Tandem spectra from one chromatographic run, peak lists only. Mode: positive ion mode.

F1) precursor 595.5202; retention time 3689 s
mz:
210.002,257.323,311.186,313.365,339.318,383.155,576.310,577.613,578.657,582.343
I:
1682,4978,1914,2847,10000,2229,2062,9897,5171,4829

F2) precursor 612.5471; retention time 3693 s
mz:
264.279,313.291,339.322,577.639,595.586
I:
872,7061,5225,10000,7598

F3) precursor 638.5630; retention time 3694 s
mz:
283.259,311.290,339.284
I:
10000,9663,776

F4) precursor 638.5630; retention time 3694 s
mz:
283.238,311.301,339.415,356.309,603.710,620.905,621.786
I:
7925,10000,1487,516,1064,737,724

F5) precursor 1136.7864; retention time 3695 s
mz:
309.240,581.294,617.493,632.781,737.924,795.317,813.017,838.533,1078.013,1118.849
I:
2764,2881,2426,4597,2478,2783,3186,2500,5952,10000

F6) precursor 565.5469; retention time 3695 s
mz:
95.084,97.100,109.100,281.291,282.275,299.301,309.322,310.306,327.332,565.550
I:
4448,1998,2998,1871,10000,2566,2290,9800,2612,2284

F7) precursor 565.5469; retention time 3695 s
mz:
141.139,155.151,169.120,183.202,197.200,281.225,291.328,309.285,538.464,556.386
I:
2510,2976,2129,1862,1195,1576,2312,10000,1353,1226

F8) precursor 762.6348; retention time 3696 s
mz:
184.054,322.341,476.483,617.767,719.711,762.645
I:
1704,10000,1228,681,402,9292

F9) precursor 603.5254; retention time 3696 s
mz:
95.084,97.100,109.100,121.100,123.115,135.115,149.130,247.238,265.249,603.526
I:
5063,2690,3357,2983,1443,3086,1541,1493,3445,10000

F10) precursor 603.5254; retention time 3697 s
mz:
149.154,247.311,265.214,321.221,339.263,511.589,529.531,530.614,547.552,585.600
I:
648,2147,10000,2712,1969,727,3949,1341,1428,611

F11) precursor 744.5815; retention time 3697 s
mz:
180.938,184.084,184.990,276.964,296.300,407.971,489.900,505.280,650.524,734.118
I:
4458,5246,2502,2513,2886,4065,2757,10000,2803,3220

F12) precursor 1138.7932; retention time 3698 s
mz:
347.092,390.065,490.351,534.678,548.220,770.453,822.898,951.481,1018.731,1121.005
I:
3663,3789,3840,5820,10000,5112,5587,4386,3694,5782

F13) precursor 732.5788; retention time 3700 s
mz:
166.087,184.094,199.787,258.760,453.005,516.789,540.541,591.571,609.697,701.024
I:
1364,2837,1431,1118,1371,1635,1393,10000,1959,1614

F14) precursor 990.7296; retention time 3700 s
mz:
364.283,378.207,667.414,729.849,828.869,905.531,930.508,932.541,934.721,972.876
I:
1956,3611,2483,2771,2336,2153,2301,6411,5010,10000

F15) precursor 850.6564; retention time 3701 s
mz:
183.987,508.422,731.445,791.713
I:
10000,430,594,1640

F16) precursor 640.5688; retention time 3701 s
mz:
264.259,283.299,284.324,300.338,312.235,457.366,549.584,554.438,584.393,622.467
I:
6743,5683,3683,2067,1837,4327,2095,1741,1630,10000

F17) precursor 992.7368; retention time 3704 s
mz:
265.869,330.989,341.368,389.037,668.841,736.705,933.561,934.851,974.624,986.710
I:
1542,1517,1265,3040,2559,930,10000,4583,1891,1559

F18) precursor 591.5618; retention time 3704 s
mz:
155.191,169.118,213.180,225.258,281.280,307.346,309.289,351.426,574.127,591.554
I:
1764,2493,1431,2961,10000,1509,8008,2385,1602,7041

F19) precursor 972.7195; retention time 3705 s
mz:
252.265,264.265,282.275,618.610,630.609,632.625,648.619
I:
2126,10000,964,432,1821,744,468

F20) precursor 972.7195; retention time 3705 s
mz:
264.219,618.719,630.645,632.677,648.665,792.803,810.700
I:
477,814,10000,886,8691,525,3599

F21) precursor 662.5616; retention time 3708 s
mz:
95.084,97.100,109.100,119.084,133.099,203.177,269.222,287.232,341.300,361.269
I:
1572,840,1140,1260,909,1802,1843,870,10000,1263

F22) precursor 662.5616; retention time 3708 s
mz:
247.304,265.259,322.363,324.349,341.240,351.285,388.273,588.532,644.702,645.795
I:
2944,10000,8157,3474,6912,2088,1774,6247,8479,2226

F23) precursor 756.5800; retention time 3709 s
mz:
95.084,109.100,337.269,339.285,364.257,365.300,367.316,392.288,393.332,420.318
I:
1466,1060,4988,1356,1772,7632,3215,1720,10000,887

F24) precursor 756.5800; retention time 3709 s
mz:
364.330,365.816,370.180,390.363,392.317,393.453,459.356,488.537,697.434,739.680
I:
4626,3826,2408,3069,7729,5303,3228,2001,2368,10000

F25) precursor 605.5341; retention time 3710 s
mz:
93.069,95.084,96.088,97.100,107.084,109.100,121.100,123.115,135.115,149.130
I:
2559,10000,2156,4583,2137,6074,5112,2209,4446,2013

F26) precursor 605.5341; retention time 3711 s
mz:
247.254,265.227,266.211,267.293,321.259,323.356,340.374,341.336,531.512,549.600
I:
1977,10000,3742,3599,2183,1035,1008,910,2573,1135

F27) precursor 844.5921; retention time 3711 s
mz:
183.960,502.525,504.576,639.578,659.696,661.309,721.706,785.585,801.624,806.121
I:
983,1296,953,2808,10000,944,994,7183,1344,1177

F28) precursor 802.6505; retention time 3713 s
mz:
183.978,185.040,186.060,661.764,759.685
I:
10000,2150,1191,1265,2007

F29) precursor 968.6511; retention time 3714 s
mz:
377.056,544.555,626.675,628.827,644.715,651.442,659.613,806.787,866.530,869.038
I:
1109,938,10000,1062,8822,1672,2294,1186,1647,943

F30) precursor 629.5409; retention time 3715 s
mz:
159.115,173.130,187.145,201.161,215.176,295.238,313.248,331.258,387.284,629.541
I:
1027,1136,1036,2433,2048,2073,10000,1006,2201,3953

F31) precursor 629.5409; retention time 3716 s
mz:
201.154,215.175,295.195,313.228,341.292,369.265,387.296,389.277,537.476,611.563
I:
781,893,1978,5967,536,844,7036,7188,1334,10000

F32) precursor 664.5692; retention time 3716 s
mz:
309.171,311.278,356.400,608.460,629.097,642.465,646.668
I:
10000,8359,623,2059,616,487,1024

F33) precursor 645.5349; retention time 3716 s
mz:
175.146,189.161,203.176,204.179,269.223,270.226,287.233,288.236,341.300,342.304
I:
2859,3328,5591,2849,4890,6294,10000,9111,7153,6138

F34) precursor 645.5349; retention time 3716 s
mz:
269.236,270.162,287.169,288.187,341.348,342.256,361.264,362.210,628.664,629.529
I:
1438,1637,7700,6357,4321,4814,1213,1851,10000,1300

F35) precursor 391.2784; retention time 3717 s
mz:
93.091,99.040,113.127,149.123,175.034,201.188,215.089,285.274,289.322,373.371
I:
4911,4884,5266,9088,4305,8562,6190,10000,7056,5912

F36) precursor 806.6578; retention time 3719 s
mz:
95.085,119.084,184.070,278.280,322.342,348.356,361.268,387.284,420.317,446.331
I:
1388,1566,6797,2090,1499,1384,5200,10000,2112,1804

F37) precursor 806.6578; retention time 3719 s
mz:
278.329,361.340,387.388,420.345,446.388,626.811,747.723,763.661,788.841,806.670
I:
2249,1483,1935,6475,10000,3796,2136,4387,6895,1602

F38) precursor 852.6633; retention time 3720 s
mz:
184.019,185.046,186.014,565.688,645.845,711.658,770.736,792.546,793.737,822.590
I:
10000,3018,975,648,557,1235,502,467,4661,508

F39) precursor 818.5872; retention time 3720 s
mz:
184.005,185.069,186.108,434.313,632.978,633.589,638.780,640.628,759.509,800.665
I:
10000,2075,1030,483,465,7378,1243,550,3105,829

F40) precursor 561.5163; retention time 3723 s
mz:
93.069,95.084,97.100,107.084,109.100,111.115,121.099,123.115,135.115,263.233
I:
2256,9771,10000,1521,5869,3223,3015,2964,2098,1879

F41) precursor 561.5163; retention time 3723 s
mz:
183.164,225.100,242.259,279.126,325.169,475.069,517.444,533.296,543.395,552.999
I:
3868,5736,3812,2949,4950,6086,4644,5715,10000,4496

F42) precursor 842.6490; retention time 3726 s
mz:
183.961,367.398,514.921,550.515,559.407,657.750,782.805,787.348,805.466,835.389
I:
10000,645,591,757,643,608,829,8628,536,659

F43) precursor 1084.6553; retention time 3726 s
mz:
390.185,633.584,635.494,643.589,745.031,759.129,796.854,1011.454,1066.804,1067.763
I:
10000,3388,2982,3123,3074,3129,3046,7665,8108,5327

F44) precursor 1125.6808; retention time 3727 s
mz:
94.012,290.288,662.936,675.192,694.130,710.700,731.258,787.319,843.380,899.450
I:
623,596,622,2369,607,602,6055,10000,6436,1053

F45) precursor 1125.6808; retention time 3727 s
mz:
899.502,955.550,1011.611,1067.654,1108.062
I:
3108,6777,10000,5112,461

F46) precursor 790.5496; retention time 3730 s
mz:
184.040,185.033,217.750,292.294,375.311,386.356,478.551,492.490,606.919,730.339
I:
10000,1836,648,508,743,570,670,960,1504,525

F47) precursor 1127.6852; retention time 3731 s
mz:
901.505,956.938,957.645,958.457,1012.681,1013.633,1019.369,1024.960,1068.754,1069.724
I:
861,6294,10000,952,3364,5977,875,926,1470,1203

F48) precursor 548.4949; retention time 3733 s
mz:
107.048,149.057,163.110,184.071,205.120,305.133,306.137
I:
10000,4934,1422,780,700,1028,1327

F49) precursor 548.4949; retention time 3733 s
mz:
137.056,272.297,308.292,347.755,389.269,464.416,494.318,512.692,519.493,542.247
I:
3106,2701,4745,9467,2720,2002,3607,8554,2251,10000

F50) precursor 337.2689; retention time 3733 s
mz:
93.069,95.084,97.100,109.100,121.100,123.115,133.099,147.115,263.233,337.269
I:
540,2052,669,1538,678,947,569,556,1076,10000

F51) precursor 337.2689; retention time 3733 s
mz:
95.031,107.004,119.092,147.158,161.019,175.223,193.190,263.326,307.270,319.303
I:
1560,1152,1278,2515,1200,1747,1665,10000,2030,2727

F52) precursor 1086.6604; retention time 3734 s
mz:
385.203,448.118,498.331,602.209,794.487,862.743,1026.755,1027.800,1068.309,1069.709
I:
1428,2286,2670,1658,1485,1661,3004,2357,1975,10000

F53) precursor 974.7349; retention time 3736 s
mz:
392.276,631.727,632.696,648.783,650.792,813.011,914.754,938.544,956.885,974.742
I:
2763,4541,10000,3992,8048,3060,5469,2847,5723,7951

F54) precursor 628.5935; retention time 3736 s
mz:
250.249,262.249,264.265,280.260
I:
1219,10000,1168,1968

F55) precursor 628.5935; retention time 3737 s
mz:
262.205,264.274,280.186,598.686,610.573
I:
5737,632,597,1375,10000

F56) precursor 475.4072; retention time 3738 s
mz:
102.854,134.974,297.336,305.004,360.391,377.397,378.272,385.098,456.179,457.289
I:
1890,1223,3416,1448,3468,10000,2791,1777,1945,2283

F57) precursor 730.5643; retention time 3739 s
mz:
95.084,97.100,109.100,121.099,135.115,184.071,294.312,339.285,367.316,392.287
I:
567,448,411,519,548,710,953,10000,2717,1493

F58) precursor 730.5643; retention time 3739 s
mz:
339.300,364.303,367.299,392.311,712.647
I:
1936,2278,895,10000,2018

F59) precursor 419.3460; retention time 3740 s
mz:
107.059,149.057,166.996,224.185
I:
4922,9434,10000,433

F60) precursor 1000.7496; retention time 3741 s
mz:
184.071,246.191,264.264,390.027,392.190,428.037,475.085,528.770,570.955,982.001
I:
8975,3917,10000,7551,4192,4309,3730,3845,3860,4243

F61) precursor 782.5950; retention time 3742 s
mz:
95.084,121.100,146.980,184.071,294.311,363.284,391.315,392.287,393.331,599.490
I:
793,468,889,2524,1213,1423,10000,1831,1014,493

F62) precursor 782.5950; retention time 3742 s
mz:
265.223,390.411,391.321,392.394,577.427,599.632,602.732,620.848,723.540,764.732
I:
1359,1472,4019,10000,982,4614,7905,3708,6230,1222

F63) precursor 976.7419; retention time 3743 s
mz:
632.695,633.676,634.703,652.720,958.765,959.470
I:
475,1125,2090,613,10000,432

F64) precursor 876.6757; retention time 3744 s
mz:
184.018,299.905,304.940,637.636,693.825,694.708,714.641,817.450,818.767,858.862
I:
10000,1148,790,1016,1260,801,1020,1348,846,1353

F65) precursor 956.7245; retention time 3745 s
mz:
252.265,264.265,282.275,614.614,616.630,632.625
I:
1425,10000,1385,446,723,770

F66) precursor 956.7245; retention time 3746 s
mz:
264.281,602.668,614.698,616.719,632.678,794.729
I:
4790,640,10000,1669,9380,950

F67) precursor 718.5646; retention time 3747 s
mz:
165.980,184.205,285.135,334.277,377.405,406.305,478.370,498.665,569.786,599.025
I:
5212,10000,4567,5370,4160,4177,5952,5049,2964,3529

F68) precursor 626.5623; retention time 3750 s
mz:
264.322,278.333,339.291,340.319,341.300,468.329,563.661,590.870,608.722,609.937
I:
9496,4886,1791,3571,1525,1783,2096,2978,10000,4051

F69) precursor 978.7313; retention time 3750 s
mz:
577.403,634.865,697.534,796.764,816.547,855.696,901.048,918.818,960.161,960.983
I:
1807,1488,2048,6354,2022,2493,1606,2011,6654,10000

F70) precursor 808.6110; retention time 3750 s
mz:
95.084,146.980,184.070,264.265,294.311,363.284,391.315,392.287,417.330,749.536
I:
1536,3176,6831,990,1217,5371,1206,1964,10000,1594

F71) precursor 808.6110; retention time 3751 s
mz:
417.304,492.409,625.550,628.784,749.626,790.730
I:
466,640,1808,1676,10000,1060

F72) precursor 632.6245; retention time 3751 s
mz:
264.246,265.218,282.231,602.683,614.689
I:
8126,777,809,1440,10000

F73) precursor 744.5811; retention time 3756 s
mz:
184.071,339.284,353.300,367.315,381.331,603.525
I:
10000,1448,876,1017,644,740

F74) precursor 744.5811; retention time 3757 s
mz:
184.002,339.289,364.252,367.342,378.292,392.300,406.299,420.329,603.581,726.557
I:
10000,1578,2389,1182,4424,3533,6147,1091,5186,2800

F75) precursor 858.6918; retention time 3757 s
mz:
99.043,184.071,324.357,366.368,563.043,606.086
I:
867,10000,467,568,1366,986

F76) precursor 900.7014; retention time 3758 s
mz:
310.020,464.499,492.392,493.543,605.549,677.459,753.699,819.301,840.952,841.684
I:
1715,2690,10000,2735,1641,1669,1502,1620,1405,6791

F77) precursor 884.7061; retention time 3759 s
mz:
223.977,462.195,544.336,545.318,698.480,772.603,786.816,796.532,824.712,847.215
I:
4025,6216,10000,4723,3940,6266,4157,7026,5666,5215

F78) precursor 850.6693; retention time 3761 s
mz:
184.015,709.695,790.689,791.632,850.682
I:
5381,5610,245,1469,10000

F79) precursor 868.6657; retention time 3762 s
mz:
184.051,349.274,390.451,504.463,604.423,632.605,745.521,809.854,810.608,825.344
I:
10000,1259,711,1022,1306,815,1521,789,974,1682

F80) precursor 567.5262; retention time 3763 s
mz:
156.175,204.003,205.177,484.135,511.215,540.253,546.298,549.857,550.555,555.389
I:
668,734,503,772,10000,519,609,1187,717,613

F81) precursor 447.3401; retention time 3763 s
mz:
149.021,349.361,447.335
I:
10000,3792,4795

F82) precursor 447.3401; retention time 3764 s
mz:
103.004,176.203,205.099,218.995,237.942,292.061,304.206,387.056,394.325,431.252
I:
10000,2989,3296,2246,2107,4048,1600,1914,1701,1939

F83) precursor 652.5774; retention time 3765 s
mz:
283.258,297.274,311.290,325.305,634.643
I:
750,9204,10000,536,660

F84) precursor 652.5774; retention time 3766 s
mz:
292.343,368.440,369.451,469.263,502.530,543.533,617.047,622.821,634.794,637.436
I:
2585,1574,2271,2082,2950,1592,3460,4962,10000,4475

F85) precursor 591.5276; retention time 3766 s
mz:
95.084,97.100,109.100,111.115,121.100,123.115,135.115,252.265,265.249,591.525
I:
5225,2737,3547,1315,2178,1992,1855,1170,1173,10000

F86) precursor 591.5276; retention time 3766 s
mz:
137.168,202.102,252.288,253.276,265.216,291.318,307.333,309.269,339.266,545.480
I:
1103,1520,3359,3019,1656,3022,1635,10000,1530,1399

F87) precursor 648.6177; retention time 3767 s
mz:
95.084,252.265,264.265,265.268,280.260,282.275,630.609,648.620
I:
516,2810,10000,445,512,2598,657,705

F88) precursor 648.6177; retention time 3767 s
mz:
264.278,282.237,384.449,618.642,630.639
I:
1116,963,806,1815,10000

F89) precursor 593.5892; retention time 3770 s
mz:
309.323,310.306,327.333
I:
2522,10000,3694

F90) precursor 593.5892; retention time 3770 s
mz:
309.317,310.276,575.588
I:
10000,1669,1893

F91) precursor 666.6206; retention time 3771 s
mz:
264.265,265.249,282.275,300.285,309.275,311.290,318.296,630.609,648.619,666.618
I:
6123,1992,8906,8618,1179,5518,3262,2812,10000,1298

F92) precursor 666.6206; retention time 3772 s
mz:
140.129,283.294,339.345,345.222,388.345,413.875,446.772,602.904,623.690,657.738
I:
4101,2438,2843,10000,2855,2490,2712,3023,5044,3542

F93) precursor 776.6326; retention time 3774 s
mz:
184.033,185.005,186.102
I:
10000,2505,1254

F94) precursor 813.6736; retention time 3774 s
mz:
184.048,622.850,632.073,632.788,633.730,634.693,635.843,650.767,652.264,796.830
I:
10000,2430,4893,9360,6958,8540,2847,2803,4087,4631

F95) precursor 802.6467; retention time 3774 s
mz:
184.039,185.071,186.126,661.770,678.816,738.157,784.347
I:
10000,2429,542,513,417,431,437

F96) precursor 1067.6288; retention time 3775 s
mz:
390.030,731.232,787.318,843.381,899.443,955.506,1011.567
I:
906,450,1420,6709,10000,8047,1685

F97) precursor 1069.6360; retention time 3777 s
mz:
788.325,789.337,843.386,844.386,845.388,900.448,901.452,956.502,957.511,1013.571
I:
1008,1108,1096,3538,6499,3638,9512,3044,10000,2200

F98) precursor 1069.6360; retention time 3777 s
mz:
957.614,1012.794,1013.648
I:
1614,1774,10000

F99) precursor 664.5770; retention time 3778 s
mz:
309.366,311.350,341.327,363.276,552.422,607.416,608.432,629.569,646.678,647.577
I:
1052,1340,4771,912,1403,1162,10000,3186,1028,5308

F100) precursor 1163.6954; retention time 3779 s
mz:
617.642,659.611,677.769,1033.988,1104.110,1106.042,1115.761,1119.503,1135.264,1145.951
I:
3253,10000,6561,3584,4897,3005,7659,4080,5955,7193

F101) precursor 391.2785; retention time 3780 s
mz:
149.109,159.079,161.103,257.080,279.170,293.260,294.350,299.308,317.225,337.283
I:
490,665,886,440,467,772,10000,1567,588,494

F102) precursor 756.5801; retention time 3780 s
mz:
95.084,184.071,337.269,339.285,364.257,365.300,367.316,390.272,392.287,393.331
I:
784,5635,2546,2581,1503,7607,7017,1276,1610,10000

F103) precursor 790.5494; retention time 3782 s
mz:
184.025,294.286,296.306,666.669,667.459,731.623,733.262,734.429,735.407,754.836
I:
1640,1652,2175,1473,1550,1581,1145,10000,1368,1530

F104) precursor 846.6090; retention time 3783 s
mz:
184.039,460.385,661.625,705.629,787.574,789.365,790.368,803.634,828.789
I:
900,795,10000,533,5947,836,2686,532,734

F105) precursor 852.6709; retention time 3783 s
mz:
184.071,185.074,852.669
I:
6349,687,10000

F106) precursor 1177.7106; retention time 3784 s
mz:
547.425,574.704,791.138,882.361,956.767,994.812,1014.215,1117.435,1141.963,1159.982
I:
5239,5074,8354,7120,6473,4816,6587,4557,5059,10000

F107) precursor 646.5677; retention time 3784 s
mz:
97.100,250.250,252.264,262.249,264.264,278.282,280.259,282.274
I:
515,663,2886,2698,10000,897,862,1709

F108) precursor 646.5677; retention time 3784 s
mz:
264.211,278.349,282.229,325.359,382.422,586.445,616.652,628.644,629.675
I:
1560,479,407,479,420,469,1590,10000,519

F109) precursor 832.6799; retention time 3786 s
mz:
184.026,185.070,448.440,474.451,591.672,708.691,773.873,789.711,814.716,832.674
I:
3684,1068,6987,831,963,1092,947,3003,2659,10000

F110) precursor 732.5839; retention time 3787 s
mz:
675.391,676.246,677.318
I:
599,10000,2391

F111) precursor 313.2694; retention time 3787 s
mz:
95.084,97.100,103.074,109.100,111.115,123.115,137.131,239.233,257.244,313.269
I:
1227,441,205,836,140,501,205,474,1375,10000

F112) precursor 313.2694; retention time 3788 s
mz:
83.056,85.114,95.111,109.054,123.109,137.169,151.082,221.185,239.188,257.270
I:
1202,558,1650,2646,1899,1161,1588,1085,9634,10000

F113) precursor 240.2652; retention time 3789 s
mz:
57.043,69.097,111.129,198.126,200.188,206.073,222.083,223.198,230.968
I:
4014,5424,10000,3151,527,684,5723,1869,1835

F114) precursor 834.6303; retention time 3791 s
mz:
91.053,95.084,105.069,121.100,146.980,184.071,185.074,348.358,389.299,446.333
I:
871,1254,695,826,875,10000,1218,1318,2888,905

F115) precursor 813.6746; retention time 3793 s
mz:
183.992,754.641,795.678
I:
10000,2075,2382

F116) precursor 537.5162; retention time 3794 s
mz:
95.084,97.100,99.116,109.100,123.115,239.233,257.243,282.276,297.274,537.517
I:
4714,2460,1333,3306,2554,2949,1191,1893,2289,10000

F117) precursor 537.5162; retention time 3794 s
mz:
137.099,183.170,225.272,299.030,383.288,397.407,437.691,481.474,493.310,527.815
I:
3089,5643,4232,10000,6238,3374,9387,9108,6371,3177

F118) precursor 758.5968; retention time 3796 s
mz:
364.283,367.334,392.271,395.344,420.303,446.364,740.605
I:
5337,2725,10000,2059,1179,497,2284

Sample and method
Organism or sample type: Homo sapiens
Mass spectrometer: LTQ Orbitrap Velos
Sample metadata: material: cultured lung cells, lipid extract; strain: Calu-3; time: 24 h; treatment: mock infection; extract: MPLEx chloroform/methanol, organic phase (lipids); method: lipidomics LC-MS/MS, positive mode, C18 column, LTQ Orbitrap Velos
Project: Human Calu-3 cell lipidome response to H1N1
